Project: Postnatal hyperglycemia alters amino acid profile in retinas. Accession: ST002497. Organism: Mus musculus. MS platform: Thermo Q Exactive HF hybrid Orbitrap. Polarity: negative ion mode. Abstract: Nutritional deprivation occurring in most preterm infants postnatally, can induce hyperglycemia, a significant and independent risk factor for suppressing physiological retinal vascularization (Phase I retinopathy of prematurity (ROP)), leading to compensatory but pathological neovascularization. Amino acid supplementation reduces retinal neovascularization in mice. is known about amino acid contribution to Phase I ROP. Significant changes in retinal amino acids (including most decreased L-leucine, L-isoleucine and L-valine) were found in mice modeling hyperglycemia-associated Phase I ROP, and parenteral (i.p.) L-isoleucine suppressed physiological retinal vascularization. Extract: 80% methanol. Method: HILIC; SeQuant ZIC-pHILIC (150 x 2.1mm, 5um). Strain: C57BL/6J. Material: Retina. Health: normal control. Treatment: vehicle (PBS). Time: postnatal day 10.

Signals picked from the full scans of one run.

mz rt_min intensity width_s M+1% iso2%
310.1251 10.95 5.2e5 25 15 -
88.0538 10.95 4.4e5 9 - -
283.1131 10.95 4.3e5 17 7 -
130.0874 10.95 3.1e5 9 - -
88.0391 10.98 3.9e7 16 0 -
130.0608 10.98 3.2e7 16 4 -
261.1311 10.98 2.7e6 11 7 -
89.0424 10.98 1.3e6 16 1 -
112.0503 10.98 8.7e5 18 4 -
392.2008 10.98 7.2e5 11 14 -
152.0429 10.98 4.8e5 18 - -
363.0738 10.98 4.0e5 10 11 -
175.0645 10.98 2.1e5 9 - -
196.0275 10.98 2.1e5 17 - -
131.0579 11.00 2.9e5 16 - -
88.0543 11.02 3.7e5 5 4 -
88.0245 11.02 3.6e5 5 - -
130.0883 11.02 2.2e5 5 - -
130.0348 11.02 2.1e5 13 - -
175.0652 11.06 6.2e5 6 10 -
341.0509 11.06 3.1e5 9 14 -
367.0513 11.11 4.8e5 15 14 -
175.0235 11.14 1.1e8 16 7 1
351.0563 11.14 1.3e7 12 13 2
87.0075 11.14 1.5e6 13 3 -
115.0024 11.14 1.1e6 13 3 -
174.0160 11.14 9.3e5 25 - -
371.0826 11.14 3.4e5 20 - -
79.9561 11.14 2.0e5 6 - -
365.0356 11.16 1.9e5 13 16 -
123.9816 11.18 3.6e5 7 - -
124.0307 11.22 1.0e6 7 - -
337.0772 11.22 2.9e5 13 13 -
300.0389 11.24 4.6e6 15 8 5
359.0422 11.24 3.6e6 15 12 3
358.0460 11.24 7.7e5 15 - -
304.0703 11.24 2.4e5 15 13 -
79.9561 11.27 1.5e6 8 - -
161.0444 11.27 1.5e6 16 7 -
379.0685 11.27 2.8e5 15 16 -
